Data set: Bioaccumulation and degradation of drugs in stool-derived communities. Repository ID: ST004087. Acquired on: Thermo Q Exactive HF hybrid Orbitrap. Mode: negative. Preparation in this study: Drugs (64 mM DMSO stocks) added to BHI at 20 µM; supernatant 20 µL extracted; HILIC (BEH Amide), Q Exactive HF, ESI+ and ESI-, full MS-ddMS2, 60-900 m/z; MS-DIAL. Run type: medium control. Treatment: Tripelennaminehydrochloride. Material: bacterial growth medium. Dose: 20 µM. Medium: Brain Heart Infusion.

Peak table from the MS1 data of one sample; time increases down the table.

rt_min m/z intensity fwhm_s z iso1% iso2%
1.89 389.157 6.5e5 5 1 23 -
1.89 426.150 6.4e5 3 1 16 -
1.89 588.269 5.8e5 3 1 31 -
1.89 519.210 4.9e5 2 - - -
1.89 551.215 4.8e5 3 1 40 -
1.89 348.133 4.7e5 3 - - -
1.89 375.152 3.7e5 3 - - -
1.89 566.284 2.1e5 5 1 48 -
1.89 303.120 1.9e5 4 - - -
1.89 514.198 1.9e5 4 - - -
1.89 459.156 1.6e5 6 - - -
1.89 281.025 1.6e5 3 - - -
1.89 376.224 1.5e5 6 - - -
1.89 455.167 1.5e5 5 - - -
1.89 311.081 1.4e5 3 - - -
1.89 567.209 1.3e5 2 - - -
1.90 152.057 1.5e6 3 1 5 -
1.90 336.120 1.1e6 3 1 14 -
1.90 124.062 8.6e5 3 - - -
1.90 373.034 3.7e5 7 - - -
1.90 124.040 2.4e5 31 - - -
1.90 265.066 2.2e5 6 - - -
1.90 584.367 1.8e5 3 - - -
1.90 419.113 1.8e5 3 - - -
1.90 625.320 1.6e5 3 - - -
1.90 402.188 1.3e5 4 - - -
1.90 84.950 1.3e5 8 - - -
1.91 518.226 4.8e5 3 1 38 -
1.91 441.199 3.4e5 4 1 21 -
1.91 396.117 1.5e5 5 - - -
1.91 427.137 5.1e5 3 1 24 -
1.91 118.050 4.5e5 52 - - -
1.91 271.145 4.4e5 2 - - -
1.91 351.093 1.6e5 5 - - -
1.92 152.023 7.0e5 3 - - -
1.92 353.068 5.4e5 2 - - -
1.92 303.060 4.1e5 2 - - -
1.92 311.065 3.4e5 5 - - -
1.92 327.029 3.1e5 6 - - -
1.92 108.019 2.9e5 2 - - -
1.92 505.267 2.5e5 3 - - -
1.92 113.806 2.0e5 3 - - -
1.92 477.197 2.0e5 4 - - -
1.92 167.001 1.8e5 15 - - -
1.92 271.111 1.6e5 5 - - -
1.92 479.062 1.4e5 2 - - -
1.92 401.119 1.4e5 2 - - -
1.92 590.226 1.3e5 3 - - -
1.93 201.033 1.5e6 4 - - -
1.93 265.019 1.2e6 3 - - -
1.93 263.081 1.0e6 5 1 19 36
1.93 361.162 9.8e5 5 1 13 23
1.93 228.101 7.4e5 4 - - -
1.93 157.036 6.5e5 3 - - -
1.93 429.145 6.5e5 3 1 23 -
1.93 172.097 6.5e5 3 - - -
1.93 132.056 4.7e5 3 - - -
1.93 175.024 4.6e5 8 - - -
1.93 552.200 2.6e5 3 - - -
1.93 404.183 2.5e5 2 - - -
1.93 113.803 2.5e5 3 - - -
1.93 285.084 2.4e5 3 - - -
1.93 325.081 2.3e5 4 - - -
1.93 385.147 1.9e5 3 - - -
1.93 416.204 1.8e5 3 - - -
1.93 370.198 1.8e5 6 - - -
1.93 214.021 1.7e5 3 - - -
1.93 135.970 1.6e5 8 - - -
1.93 180.033 1.6e5 4 - - -
1.93 248.079 1.5e5 6 - - -
1.93 402.152 1.4e5 5 - - -
1.93 533.199 1.4e5 3 - - -
1.93 349.013 1.3e5 8 - - -
1.93 385.125 1.3e5 5 - - -
1.93 571.289 1.3e5 2 - - -
1.93 152.986 1.3e6 3 - - -
1.93 116.071 9.3e5 18 - - -
1.93 188.092 6.9e5 8 1 17 -
1.93 200.092 6.0e5 8 1 17 23
1.93 472.194 6.0e5 5 1 21 -
1.93 466.148 5.6e5 3 1 23 -
1.93 429.200 4.1e5 4 1 22 -
1.93 425.204 3.7e5 3 - - -
1.93 296.957 2.7e5 3 - - -
1.93 204.070 1.9e5 3 - - -
1.93 228.069 1.8e5 6 - - -
1.93 267.010 1.5e5 11 - - -
1.93 226.145 1.4e5 5 - - -
1.93 331.022 1.4e5 7 - - -
1.93 430.183 1.4e5 6 - - -
1.94 201.088 1.1e6 5 1 12 -
1.94 629.237 5.4e5 2 1 37 -
1.94 61.987 5.4e5 8 - - -
1.94 82.953 2.9e5 12 - - -
1.94 521.226 1.7e5 2 - - -
1.94 194.012 1.6e5 5 - - -
1.95 293.114 4.8e5 3 - - -
1.95 315.081 2.3e5 4 - - -
1.95 295.091 2.1e5 8 - - -
1.95 572.273 1.8e5 3 - - -
